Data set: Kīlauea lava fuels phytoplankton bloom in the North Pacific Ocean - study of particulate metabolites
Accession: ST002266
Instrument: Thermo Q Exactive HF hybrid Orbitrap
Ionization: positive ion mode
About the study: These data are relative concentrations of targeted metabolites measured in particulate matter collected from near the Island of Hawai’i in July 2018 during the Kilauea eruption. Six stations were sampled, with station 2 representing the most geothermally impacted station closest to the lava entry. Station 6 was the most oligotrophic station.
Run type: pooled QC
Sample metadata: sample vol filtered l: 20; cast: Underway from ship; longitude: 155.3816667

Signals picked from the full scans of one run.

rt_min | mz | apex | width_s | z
0.63 | 370.9369 | 2.0e6 | 1 | -
0.63 | 363.9606 | 1.2e6 | 2 | -
0.63 | 286.9497 | 4.1e6 | 4 | -
0.63 | 267.4529 | 3.1e6 | 4 | -
0.63 | 452.8923 | 1.3e6 | 3 | -
0.63 | 341.4188 | 1.0e6 | 3 | -
0.64 | 151.0352 | 4.1e8 | 1 | 1
0.64 | 128.0194 | 1.3e8 | 1 | 1
0.64 | 141.0064 | 7.2e7 | 2 | 1
0.64 | 182.0329 | 5.0e7 | 2 | 1
0.64 | 152.0361 | 5.0e7 | 1 | 1
0.64 | 167.0128 | 4.8e7 | 2 | 1
0.64 | 125.9864 | 4.3e7 | 2 | 1
0.64 | 143.9968 | 1.7e7 | 2 | 1
0.64 | 129.0202 | 1.7e7 | 1 | 1
0.64 | 192.0618 | 1.6e7 | 2 | 1
0.64 | 211.0037 | 1.4e7 | 1 | 2
0.64 | 169.0458 | 1.1e7 | 2 | 1
0.64 | 316.9777 | 8.7e6 | 2 | 1
0.64 | 146.0298 | 8.5e6 | 2 | 1
0.64 | 199.4956 | 8.1e6 | 1 | -
0.64 | 142.0073 | 7.8e6 | 1 | -
0.64 | 218.9924 | 7.0e6 | 1 | 2
0.64 | 112.0066 | 6.9e6 | 1 | -
0.64 | 265.0157 | 6.8e6 | 1 | -
0.64 | 111.0098 | 6.4e6 | 1 | -
0.64 | 183.0339 | 6.2e6 | 1 | -
0.64 | 111.0395 | 5.7e6 | 4 | -
0.64 | 212.0024 | 5.5e6 | 1 | -
0.64 | 241.9996 | 4.3e6 | 1 | -
0.64 | 198.4792 | 3.9e6 | 1 | -
0.64 | 332.9551 | 3.5e6 | 2 | -
0.64 | 207.4845 | 3.1e6 | 1 | -
0.64 | 190.4904 | 2.8e6 | 1 | -
0.64 | 293.9616 | 2.4e6 | 1 | -
0.64 | 186.0276 | 2.1e6 | 1 | -
0.64 | 208.0394 | 2.1e6 | 2 | -
0.64 | 219.9912 | 2.0e6 | 2 | -
0.64 | 193.0627 | 1.8e6 | 1 | -
0.64 | 105.0037 | 1.7e6 | 1 | -
0.64 | 309.9392 | 1.7e6 | 2 | -
0.64 | 185.0308 | 1.7e6 | 1 | -
0.64 | 195.9765 | 1.3e6 | 4 | -
0.64 | 101.9774 | 1.1e6 | 1 | -
0.64 | 159.0170 | 4.6e7 | 2 | 1
0.64 | 254.9868 | 1.9e7 | 1 | -
0.64 | 117.9907 | 1.8e7 | 1 | 1
0.64 | 244.9580 | 1.7e7 | 1 | 1
0.64 | 256.9841 | 1.1e7 | 1 | -
0.64 | 136.0011 | 9.1e6 | 1 | 1
0.64 | 160.0178 | 5.1e6 | 1 | -
0.64 | 260.9355 | 4.7e6 | 1 | -
0.64 | 99.9803 | 4.7e6 | 1 | -
0.64 | 270.9644 | 3.8e6 | 1 | -
0.64 | 262.9327 | 3.6e6 | 1 | 1
0.64 | 233.9680 | 3.5e6 | 2 | -
0.64 | 102.9707 | 2.3e6 | 2 | -
0.64 | 251.9399 | 2.3e6 | 1 | -
0.64 | 156.9840 | 2.1e6 | 1 | -
0.64 | 163.0116 | 2.1e6 | 1 | -
0.64 | 228.9240 | 2.0e6 | 1 | -
0.64 | 185.0234 | 1.1e6 | 1 | -
0.65 | 198.9650 | 3.6e6 | 2 | 1
0.65 | 157.9385 | 3.3e6 | 2 | -
0.65 | 175.9491 | 2.4e6 | 2 | -
0.65 | 159.9356 | 2.1e6 | 2 | -
0.65 | 177.9464 | 1.8e6 | 3 | -
0.65 | 167.9673 | 1.4e6 | 3 | -
0.65 | 184.8994 | 1.4e6 | 4 | -
0.65 | 173.9161 | 1.4e6 | 2 | -
0.65 | 311.8169 | 1.3e6 | 1 | -
0.65 | 183.9448 | 1.3e6 | 3 | -
0.65 | 313.8141 | 1.2e6 | 1 | -
0.65 | 328.7490 | 1.2e6 | 1 | -
0.65 | 321.8458 | 1.2e6 | 1 | -
0.65 | 330.7461 | 1.2e6 | 1 | -
0.65 | 186.8964 | 1.1e6 | 4 | -
0.65 | 338.7779 | 9.7e5 | 1 | -
0.65 | 234.8262 | 4.5e6 | 3 | 1
0.65 | 232.8291 | 3.4e6 | 3 | -
0.65 | 176.8676 | 2.9e6 | 2 | -
0.65 | 217.8942 | 2.8e6 | 2 | -
0.65 | 174.8705 | 2.4e6 | 2 | -
0.65 | 275.8528 | 2.2e6 | 3 | 1
0.65 | 215.8971 | 2.1e6 | 2 | -
0.65 | 250.8037 | 1.6e6 | 3 | -
0.65 | 248.8067 | 1.4e6 | 2 | -
0.65 | 194.8782 | 1.3e6 | 2 | -
0.65 | 192.8812 | 1.3e6 | 2 | -
0.65 | 219.8913 | 1.2e6 | 2 | -
0.65 | 190.8481 | 1.1e6 | 2 | -
0.65 | 192.8452 | 1.1e6 | 2 | -
0.65 | 252.8368 | 1.1e6 | 2 | -
0.65 | 398.7336 | 1.0e6 | 2 | -
0.65 | 178.8647 | 9.5e5 | 2 | -
0.65 | 368.7169 | 9.5e5 | 2 | -
0.65 | 233.8717 | 8.9e5 | 3 | -
0.65 | 252.8007 | 8.6e5 | 2 | -
0.66 | 296.7790 | 2.0e6 | 2 | -
0.66 | 308.7624 | 1.5e6 | 2 | -
0.66 | 310.7599 | 1.0e6 | 2 | -
0.66 | 273.8556 | 1.6e6 | 3 | -
0.67 | 292.7847 | 7.5e6 | 3 | 1
0.67 | 350.7434 | 6.6e6 | 2 | 1
0.67 | 290.7876 | 4.3e6 | 3 | 1
0.67 | 408.7020 | 4.0e6 | 2 | 1
0.67 | 526.6166 | 3.5e6 | 2 | -
0.67 | 468.6580 | 3.3e6 | 2 | 1
0.67 | 348.7463 | 3.3e6 | 2 | 1
0.67 | 354.7376 | 2.6e6 | 2 | 1
0.67 | 412.6962 | 2.5e6 | 2 | -
0.67 | 702.4894 | 1.9e6 | 2 | -
0.67 | 642.5340 | 1.5e6 | 2 | 1
0.67 | 277.8499 | 1.4e6 | 3 | -
0.67 | 582.5782 | 1.2e6 | 2 | -
0.67 | 391.7183 | 1.1e6 | 2 | -
0.67 | 424.6796 | 1.0e6 | 2 | -
0.67 | 390.7197 | 1.0e6 | 2 | -
0.67 | 306.7656 | 1.0e6 | 2 | -
0.67 | 426.6767 | 8.8e5 | 2 | -
0.67 | 522.6224 | 8.7e5 | 2 | -
0.67 | 602.5488 | 8.5e5 | 2 | -
0.67 | 316.7763 | 1.5e7 | 2 | -
0.67 | 430.6965 | 1.5e7 | 2 | -
0.67 | 312.7821 | 1.4e7 | 2 | -
0.67 | 490.6523 | 9.5e6 | 2 | -
0.67 | 488.6553 | 8.7e6 | 2 | -
0.67 | 434.6907 | 7.5e6 | 2 | -
0.67 | 548.6111 | 7.2e6 | 2 | -
0.67 | 428.6995 | 6.5e6 | 2 | -
0.67 | 492.6493 | 6.2e6 | 2 | -
0.67 | 606.5696 | 5.6e6 | 2 | -
0.67 | 546.6140 | 5.3e6 | 2 | -
0.67 | 550.6081 | 5.1e6 | 2 | -
0.67 | 608.5667 | 5.0e6 | 2 | -
0.67 | 486.6582 | 3.4e6 | 2 | -
0.67 | 664.5282 | 3.2e6 | 2 | -
0.67 | 782.4423 | 3.1e6 | 2 | -
0.67 | 528.6137 | 2.8e6 | 2 | -
0.67 | 666.5250 | 2.7e6 | 2 | -
0.67 | 610.5638 | 2.6e6 | 2 | -
0.67 | 466.6609 | 2.6e6 | 2 | -
0.67 | 524.6195 | 2.5e6 | 2 | 1
0.67 | 784.4393 | 2.4e6 | 2 | -
0.67 | 274.7916 | 2.2e6 | 2 | -
0.67 | 662.5308 | 1.9e6 | 2 | -
0.67 | 584.5752 | 1.9e6 | 2 | -
0.67 | 544.6170 | 1.8e6 | 2 | -
0.67 | 700.4924 | 1.8e6 | 2 | -
0.67 | 406.7049 | 1.7e6 | 2 | -
0.67 | 504.6296 | 1.7e6 | 2 | -
0.67 | 668.5219 | 1.7e6 | 2 | -
0.67 | 724.4838 | 1.6e6 | 2 | -
0.67 | 586.5723 | 1.6e6 | 2 | -
0.67 | 564.5856 | 1.6e6 | 2 | -
0.67 | 722.4866 | 1.6e6 | 2 | -
0.67 | 530.6108 | 1.5e6 | 2 | -
0.67 | 704.4864 | 1.4e6 | 2 | -
0.67 | 542.5929 | 1.3e6 | 2 | -
0.67 | 622.5435 | 1.3e6 | 2 | -
0.67 | 602.5755 | 1.3e6 | 2 | -
0.67 | 786.4361 | 1.2e6 | 2 | -
0.67 | 624.5410 | 1.2e6 | 2 | -
0.67 | 726.4809 | 1.2e6 | 2 | -
0.67 | 484.6349 | 1.1e6 | 2 | -
0.67 | 444.6735 | 1.1e6 | 2 | -
0.67 | 798.4155 | 1.1e6 | 2 | -
0.67 | 366.7212 | 1.1e6 | 2 | -
0.67 | 612.5602 | 1.1e6 | 2 | -
0.67 | 592.6069 | 1.0e6 | 2 | -
0.67 | 588.5691 | 1.0e6 | 2 | -
0.67 | 646.5279 | 9.9e5 | 2 | -
0.67 | 472.6521 | 9.9e5 | 2 | -
0.67 | 392.7169 | 9.8e5 | 2 | -
0.67 | 698.4953 | 9.6e5 | 2 | -
0.67 | 682.4990 | 9.5e5 | 2 | -
0.67 | 480.6837 | 9.5e5 | 3 | -
0.67 | 796.4187 | 9.4e5 | 2 | -
0.67 | 414.6934 | 9.3e5 | 2 | -
0.67 | 464.6638 | 9.3e5 | 2 | -
0.67 | 720.4897 | 9.2e5 | 2 | -
0.67 | 718.4650 | 9.1e5 | 2 | -
0.67 | 540.5958 | 9.0e5 | 2 | -
0.67 | 640.5368 | 8.9e5 | 2 | -
0.67 | 482.6381 | 8.8e5 | 2 | -
0.67 | 706.4833 | 8.8e5 | 2 | -
0.68 | 256.8205 | 3.7e7 | 2 | -
0.68 | 254.8235 | 2.9e7 | 2 | -
0.68 | 314.7791 | 2.3e7 | 2 | -
0.68 | 372.7378 | 1.8e7 | 2 | -
0.68 | 258.8177 | 1.8e7 | 2 | -
0.68 | 196.8650 | 1.6e7 | 3 | -
0.68 | 198.8620 | 1.6e7 | 2 | -
0.68 | 374.7349 | 1.5e7 | 2 | -
0.68 | 138.9064 | 1.5e7 | 3 | -
0.68 | 432.6936 | 1.4e7 | 2 | -
0.68 | 140.9034 | 1.1e7 | 2 | -
0.68 | 370.7408 | 9.4e6 | 2 | -
0.68 | 96.9222 | 7.5e6 | 2 | -
0.68 | 376.7319 | 6.3e6 | 2 | -
